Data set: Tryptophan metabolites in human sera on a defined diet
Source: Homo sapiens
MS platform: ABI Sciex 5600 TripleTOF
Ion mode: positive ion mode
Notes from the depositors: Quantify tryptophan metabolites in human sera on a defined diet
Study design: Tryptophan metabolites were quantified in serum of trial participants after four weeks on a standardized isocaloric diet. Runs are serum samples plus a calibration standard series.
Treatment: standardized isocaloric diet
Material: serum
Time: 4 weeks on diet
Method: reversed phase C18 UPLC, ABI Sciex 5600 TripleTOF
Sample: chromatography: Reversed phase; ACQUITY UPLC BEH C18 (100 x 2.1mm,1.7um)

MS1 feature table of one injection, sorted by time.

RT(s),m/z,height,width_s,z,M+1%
702,175.164,8.5e2,11,-,-
704,315.252,9.3e3,11,1,22
704,229.167,4.0e3,11,-,-
704,251.153,1.4e3,11,-,-
706,355.249,2.0e4,11,1,24
706,257.203,1.0e3,9,-,-
708,292.219,2.2e3,9,-,-
708,421.351,1.5e3,14,1,23
708,381.353,8.5e2,16,-,-
711,469.295,4.8e3,14,-,-
711,145.135,4.6e3,7,-,-
711,429.297,4.3e3,7,-,-
711,257.098,2.3e3,9,-,-
711,368.322,1.4e3,11,-,-
711,499.309,9.5e2,14,-,-
713,342.150,1.3e3,11,-,-
713,185.134,9.2e2,7,-,-
715,311.217,2.3e4,7,-,-
715,271.219,1.4e4,7,1,26
715,289.232,6.7e3,7,-,-
715,395.296,4.4e3,14,-,-
715,383.247,2.9e3,23,1,19
715,479.246,2.1e3,9,-,-
715,343.250,1.4e3,23,-,-
718,264.222,1.3e3,11,-,-
720,299.173,1.7e3,9,1,30
720,255.186,1.0e3,18,-,-
720,277.171,8.4e2,16,-,-
725,455.277,5.3e3,14,1,23
725,338.232,2.9e3,9,1,28
725,415.280,2.1e3,14,1,26
725,373.313,1.1e3,23,-,-
725,227.188,9.1e2,23,-,-
727,389.320,4.2e3,7,-,-
727,311.217,3.5e3,9,-,-
727,481.296,1.1e3,16,-,-
729,54.012,1.7e4,28,-,-
729,257.202,4.1e3,11,1,15
729,309.166,2.0e3,9,-,-
729,441.299,1.5e3,14,-,-
729,221.176,9.1e2,14,-,-
734,443.315,1.3e4,14,-,-
734,245.104,2.3e3,9,-,-
734,149.037,9.7e2,9,-,-
734,323.219,8.1e2,16,-,-
736,389.321,8.2e3,9,1,38
736,367.337,3.9e3,16,1,35
736,403.312,1.4e3,14,1,32
736,334.272,8.9e2,25,-,-
738,461.270,1.3e4,14,-,-
738,435.369,1.4e3,16,-,-
741,254.238,5.9e3,7,-,-
741,294.236,4.7e3,7,-,-
741,272.251,4.5e3,7,-,-
741,255.241,2.4e3,16,1,22
741,397.265,1.7e3,16,1,32
743,350.293,1.3e3,28,-,-
743,447.344,1.0e3,14,1,33
745,229.167,8.7e3,9,-,-
745,251.151,2.7e3,14,-,-
745,292.220,1.8e3,14,-,-
745,385.264,1.7e3,11,-,-
745,355.302,1.6e3,16,-,-
745,357.266,1.3e3,14,1,22
745,255.237,1.1e3,11,-,-
745,353.231,9.9e2,18,-,-
745,171.117,9.6e2,9,-,-
745,253.168,8.9e2,11,-,-
748,369.266,4.6e3,9,1,27
748,329.269,2.0e3,11,1,31
748,373.315,1.6e3,14,-,-
748,237.172,8.6e2,18,-,-
752,429.298,8.8e3,7,1,24
752,469.295,8.1e3,7,1,26
752,409.314,6.1e3,9,-,-
752,242.237,5.7e3,7,1,6
752,264.221,4.9e3,11,1,15
754,325.235,1.9e4,9,-,-
754,285.237,1.7e4,7,-,-
754,303.250,9.8e3,7,-,-
754,414.348,5.5e3,14,-,-
754,450.373,4.1e3,12,-,-
754,281.203,1.3e3,14,-,-
754,347.222,1.1e3,14,-,-
754,241.205,8.9e2,9,-,-
757,342.317,5.0e3,18,1,17
757,357.318,3.0e3,18,1,27
757,403.337,1.7e3,16,-,-
757,368.283,1.4e3,12,-,-
757,381.354,8.7e2,14,-,-
761,339.216,1.6e4,12,-,-
761,257.202,2.5e3,12,-,-
761,349.030,1.3e3,11,-,-
766,378.283,8.6e3,9,1,25
766,483.312,7.2e3,11,1,29
766,443.315,5.9e3,7,1,28
766,251.154,5.2e3,7,-,-
766,229.167,4.6e3,14,-,-
766,209.138,3.9e3,11,-,-
766,311.217,3.1e3,9,-,-
